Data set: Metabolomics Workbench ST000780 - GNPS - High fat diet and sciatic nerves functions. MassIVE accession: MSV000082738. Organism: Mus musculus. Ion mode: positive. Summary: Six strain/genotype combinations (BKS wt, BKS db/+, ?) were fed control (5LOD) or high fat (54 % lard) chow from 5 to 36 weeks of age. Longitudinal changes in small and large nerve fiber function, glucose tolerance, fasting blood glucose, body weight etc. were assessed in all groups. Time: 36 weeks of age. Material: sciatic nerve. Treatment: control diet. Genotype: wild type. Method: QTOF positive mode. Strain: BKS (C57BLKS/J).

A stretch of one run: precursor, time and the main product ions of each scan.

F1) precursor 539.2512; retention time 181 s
539.2578   100
184.0753   42
159.0808   24
477.2486   16
483.1837   14
185.0765   12
104.1083   10
521.3931   8
375.2312   7
403.2231   7
466.3329   7
131.0490   7
231.0845   6
107.0527   5
456.9264   5
131.0878   4
521.3718   4
175.0126   4

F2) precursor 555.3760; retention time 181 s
555.3729   100
356.0687   81
372.1018   77
371.1008   49
355.0716   31
282.0507   24
224.0640   21
223.0630   21
538.1495   16
266.9977   16
267.9983   15
281.0498   14
390.9774   13
59.0623   13
207.0306   9
476.2159   8
281.0610   7
421.1839   7

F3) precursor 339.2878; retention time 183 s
339.2884   100
158.9976   21
256.9646   14
98.9766   10
219.0168   10
135.1186   4
265.2539   3
195.0371   3
83.0890   3
97.1046   2
67.0560   2
116.9827   2
144.0970   2
116.9688   2
121.1043   2
114.9596   2
59.0628   2
93.0722   2

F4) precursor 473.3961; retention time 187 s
473.3967   100
88.0766   62
195.0359   46
279.0927   33
237.0822   14
116.9686   10
59.0623   8
244.1894   6
413.2682   5
228.1920   5
336.1914   5
201.0487   4
390.9701   3
430.3062   3
413.0416   3
413.2203   3
163.1569   2
134.9822   2

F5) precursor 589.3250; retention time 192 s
589.3236   100
59.0630   28
217.0168   12
395.2737   5
395.0730   5
195.0349   4
232.9841   3
201.0424   3
427.0124   2
455.7990   1
515.2328   1
325.0385   1
554.3472   1
309.2136   1
514.1682   1
504.2796   1
469.0872   1
116.9663   1

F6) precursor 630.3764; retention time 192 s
630.3815   100
531.2710   53
100.1129   19
119.0849   11
397.1956   5
411.1830   4
263.1262   4
133.0659   4
307.1152   3
243.1002   3
531.0220   2
83.0871   2
595.1282   2
547.0639   2
529.5660   2

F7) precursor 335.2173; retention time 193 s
335.2198   100
149.0239   2
148.8866   2
256.9577   2

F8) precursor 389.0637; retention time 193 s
195.0363   100
116.9680   30
371.0551   17
389.0637   6
329.2441   5
134.9800   4

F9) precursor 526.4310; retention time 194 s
526.4324   100
327.2003   46
406.2287   31
466.2492   16
133.0869   16
509.4105   12
424.2391   9
392.2207   8
337.2869   7
89.0630   7
453.1133   6
423.2440   5
405.2549   5
509.1796   4
177.1183   3
367.2810   3
375.2692   2
337.2705   2

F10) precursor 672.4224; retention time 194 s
672.4225   100
547.0236   75
573.3167   54
559.0646   32
559.0468   18
589.1049   16
518.9911   16
577.0703   14
612.2504   13
195.0370   13
577.0979   11
397.2051   11
475.0226   10
637.1423   9
595.1260   8
161.1314   8
655.5395   7
595.0778   7

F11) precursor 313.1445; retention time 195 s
149.0237   100
91.0561   62
313.1400   48
205.0875   21
239.0631   12
222.1147   10
277.2102   9
116.9657   7
100.1094   7
167.1402   7
139.9919   6
121.0308   6
65.0410   4

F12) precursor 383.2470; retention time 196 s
323.2256   100
383.2492   16
341.2329   8
309.2108   3
324.2335   3

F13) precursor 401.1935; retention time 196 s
401.1920   100
289.0696   9
341.3599   8
301.1388   3
149.0234   2
323.2312   2
141.0501   1
85.0292   1
383.3205   1
159.1122   1
341.9906   1

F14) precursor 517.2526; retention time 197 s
517.2478   100
232.9814   43
387.2992   20
310.2686   13
148.8908   7
387.3172   7
499.3628   5
146.8719   5
190.9391   3
457.1728   3
195.0357   3
250.9955   2
233.0791   2

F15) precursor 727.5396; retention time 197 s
667.5149   100
443.2661   20
309.2094   18
607.4908   17
323.2254   15
727.5352   12
383.2457   8

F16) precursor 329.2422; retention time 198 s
329.2407   100
311.3134   9
312.3008   5
62.0621   4
310.3323   2
63.0655   2
116.9704   2
85.1074   2
294.1959   1
98.9839   1

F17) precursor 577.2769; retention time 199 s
517.2525   100
232.9841   24
577.2725   11
293.0037   7
535.2708   4

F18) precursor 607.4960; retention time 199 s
323.2255   100
607.5034   45
341.2332   11
547.2431   9
485.2388   7
545.2478   5
413.2769   4
217.0145   3
569.2117   3

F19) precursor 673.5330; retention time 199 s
329.2426   100
673.5351   54
367.2883   17
560.0676   5
548.0049   5
195.0354   3
519.9949   3
389.2631   3

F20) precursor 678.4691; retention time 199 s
678.4620   100
184.0744   30
334.3307   15
460.1626   4
661.3480   4
351.2952   3
350.2907   2
195.0309   1

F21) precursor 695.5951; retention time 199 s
351.3073   100
695.6025   32
217.0198   11
350.3013   9
411.0519   6
411.0340   5
368.2985   4
59.0632   4

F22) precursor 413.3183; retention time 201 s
293.0046   100
232.9831   77
413.3236   35
311.0158   17
336.2903   13
250.9910   12
353.0310   10
148.8892   7
353.0664   7
100.1126   7
146.8734   5
195.0323   4
218.0225   4
149.0734   3
294.0074   3

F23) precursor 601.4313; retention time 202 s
601.4364   100
481.2157   43
413.3192   34
543.3749   16
525.3640   12
59.0630   11
541.2422   7
499.2170   5
195.0353   4
256.9645   4
439.2162   4
539.2377   4
336.2892   3
502.2073   3
541.2659   2
584.3614   2
481.3611   2
217.0205   2

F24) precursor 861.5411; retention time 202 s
861.5475   100
517.2476   45
503.2424   41
577.2789   37
801.5245   24
801.4954   24
676.6107   22
799.5289   14
232.9803   13
577.2582   11
765.4893   10
676.6392   9
517.2234   6
293.0110   5
552.4149   4
455.3364   4
741.4379   3
697.2802   3

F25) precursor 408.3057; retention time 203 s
250.1776   100
221.1749   89
408.3090   68
266.1741   35
362.3000   21
81.0199   16
149.0263   15
206.1532   14
164.1044   13
220.1656   11
391.3430   10
222.1797   9
178.1208   8
195.1242   8
192.1336   8
391.2838   6
136.0731   6
94.0276   5

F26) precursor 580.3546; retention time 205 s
195.0359   100
580.3502   27
116.9695   11

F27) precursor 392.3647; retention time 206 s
59.0630   100
392.3618   45
149.0222   41
150.0278   19
271.9381   14
113.0593   13
333.2759   10
168.0340   10
286.8993   7
234.2036   5

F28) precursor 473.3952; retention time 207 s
195.0366   100
279.0934   58
473.3975   42
116.9701   35
88.0774   30
59.0622   27
413.2426   27
237.0815   25
413.0450   14
237.0932   12
353.2327   9
100.1241   9
333.2615   6
201.0514   5
413.2550   5
366.1294   4
349.2348   4
189.0171   3

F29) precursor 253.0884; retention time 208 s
195.0357   100
116.9680   81
59.0628   41
253.0902   11
134.9780   6
114.9538   5
88.9361   3

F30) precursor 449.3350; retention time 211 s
59.0629   100
414.3322   56
195.0390   47
432.3344   35
116.9707   26
388.9726   25
386.3310   22
346.9250   16
342.3059   16
432.3769   12
133.1008   10
255.0024   9
244.8191   4

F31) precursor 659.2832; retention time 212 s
659.2818   100
650.9808   20
637.2954   11
89.0608   6
133.0858   6
177.1112   4
221.1435   2
415.2531   2

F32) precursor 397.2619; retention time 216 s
323.2331   100
323.2201   84
149.0238   51
380.2117   41
256.9657   31
277.0267   29
150.0281   26
324.3112   17
217.0160   16
341.2453   14
341.2234   14
195.0311   13
116.9697   12
397.2612   11
216.9523   11
88.0781   11
337.3082   11
100.1109   10

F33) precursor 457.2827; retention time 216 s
323.2254   100
457.2830   81
397.2625   12
341.2363   8
396.9854   4

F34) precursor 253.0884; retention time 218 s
195.0355   100
116.9678   66
59.0629   41
253.0890   12
134.9793   5
88.9384   3
114.9530   3

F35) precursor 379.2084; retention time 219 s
344.3158   100
362.3315   47
280.0936   30
318.9998   30
362.3162   29
149.0222   29
268.2748   21
270.2713   16
343.3231   16
214.9520   14
57.0718   10
288.2812   8
269.2737   8
361.3266   7
342.3082   7
72.0897   5
71.0881   5
195.0439   5

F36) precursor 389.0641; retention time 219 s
195.0355   100
116.9677   28
371.0526   20
389.0656   7
134.9777   4

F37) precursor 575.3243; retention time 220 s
217.0166   100
575.3249   34
381.2960   15

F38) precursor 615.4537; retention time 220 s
615.4526   100
555.2435   60
481.2145   32
608.3923   12
606.9390   9
323.2278   7
573.2646   7
495.1974   6
177.1096   6
89.0617   6
490.0555   5
133.0835   4

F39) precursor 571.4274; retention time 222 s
571.4256   100
562.9153   23
177.1105   13
562.8835   8
436.7731   8
89.0610   7
133.0853   6
491.4535   6
199.1245   5
111.1143   4
133.0961   3
57.0712   2
83.0873   2
73.0456   2
131.0702   1

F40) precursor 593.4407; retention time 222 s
593.4417   100
414.2946   25
584.9344   21
221.1299   9
89.0690   5
576.4102   5
414.1678   4
133.0843   4
517.3202   3
414.3165   3
195.0342   1

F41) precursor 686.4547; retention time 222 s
445.1815   100
279.1233   30
501.2412   18
431.0870   14
501.2548   13
335.1880   13
311.3230   10
557.3016   7
279.1079   7
343.0165   5
297.1399   5
266.9958   5

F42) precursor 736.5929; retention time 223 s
378.2878   100
557.4402   79
360.3172   65
342.3076   40
359.3141   39
361.3211   36
377.3441   35
341.3040   33
378.3479   24
343.3098   22
376.3405   20
736.5924   15
323.2256   10
267.2674   8
415.2704   7
268.2706   6
245.1585   6
557.9435   4

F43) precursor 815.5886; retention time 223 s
457.2825   100
815.5887   100
755.5671   44
323.2246   26
681.5309   10
663.5214   10
397.2612   10
415.2729   5
341.2332   4

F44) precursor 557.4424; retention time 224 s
378.2891   100
557.4399   81
323.2244   22
415.2726   11
245.1578   8
223.0490   5
341.3057   3

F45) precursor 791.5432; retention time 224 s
791.5449   100
755.5667   26
323.2249   22
681.5292   21
663.5209   13
397.2628   11
415.2718   9
433.2365   8
606.5555   4
341.2347   2
489.3033   2
612.3912   1

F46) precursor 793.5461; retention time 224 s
793.5421   100
755.5660   22
681.5313   18
323.2251   17
663.5225   14
757.5708   11
397.2612   9
435.2358   8
415.2716   8
665.5303   5
324.2276   4
683.5212   2
341.2380   2
325.2279   2
683.5475   2
489.3062   2
434.2370   2
399.2599   2

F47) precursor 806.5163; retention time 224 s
806.5161   100
448.2122   92
770.5447   34
181.9548   15
696.5081   9
412.2372   8
341.3069   7
413.3295   5
338.2105   5
752.5308   5
596.4039   3
323.2283   3
338.1987   3
394.2166   3

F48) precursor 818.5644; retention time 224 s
818.5608   100
460.2563   65
323.2247   15
397.2607   5
755.5679   5
756.5679   3
681.5298   2

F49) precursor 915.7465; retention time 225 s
557.4412   100
378.2884   56
736.5955   21

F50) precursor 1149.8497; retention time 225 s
791.5422   100
755.5643   16
1149.8488   10
663.5225   4
681.5332   4

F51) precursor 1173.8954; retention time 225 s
815.5864   100
457.2820   28
755.5685   22

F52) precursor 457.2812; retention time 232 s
323.2257   100
457.2833   83
397.2645   12
341.2352   11

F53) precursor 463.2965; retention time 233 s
381.2963   100
403.2804   30
463.2958   29
104.9927   10
329.2413   9

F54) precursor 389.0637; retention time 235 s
195.0364   100
116.9685   28
371.0544   19
389.0621   6
134.9788   4

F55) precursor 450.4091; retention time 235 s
450.4100   100
347.3158   85
433.3896   38
59.0611   25
407.4015   24
415.3296   20
369.0495   19
341.0654   18
151.0987   18
297.2287   17
89.0624   16
195.0330   15
100.1175   15
382.3120   14
381.2924   14
347.2956   14
347.3357   14
116.9723   13

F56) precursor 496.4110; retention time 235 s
283.1763   100
478.3589   44
408.4186   35
184.0716   31
461.3696   25
453.3283   25
419.3394   18
177.1177   17
381.3034   17
324.3463   16
422.3229   12
153.0537   7
133.0856   7
479.4013   6
408.4376   6
100.1154   6
157.0172   4

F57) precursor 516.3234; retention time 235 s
457.2822   100
323.2279   73
473.2964   43
397.2661   23
341.2340   18
458.2954   14
323.1964   8
176.9962   6
499.3520   5

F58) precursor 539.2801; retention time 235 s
479.2638   100
405.2305   25
539.2828   20
381.2985   18
195.0372   8
213.0008   7
479.3348   3

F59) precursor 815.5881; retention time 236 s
815.5838   100
457.2825   85
755.5665   34
323.2246   25
663.5192   9
681.5381   8
397.2571   6
415.2703   6
184.0728   3

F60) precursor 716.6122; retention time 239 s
358.3069   100
381.2966   30
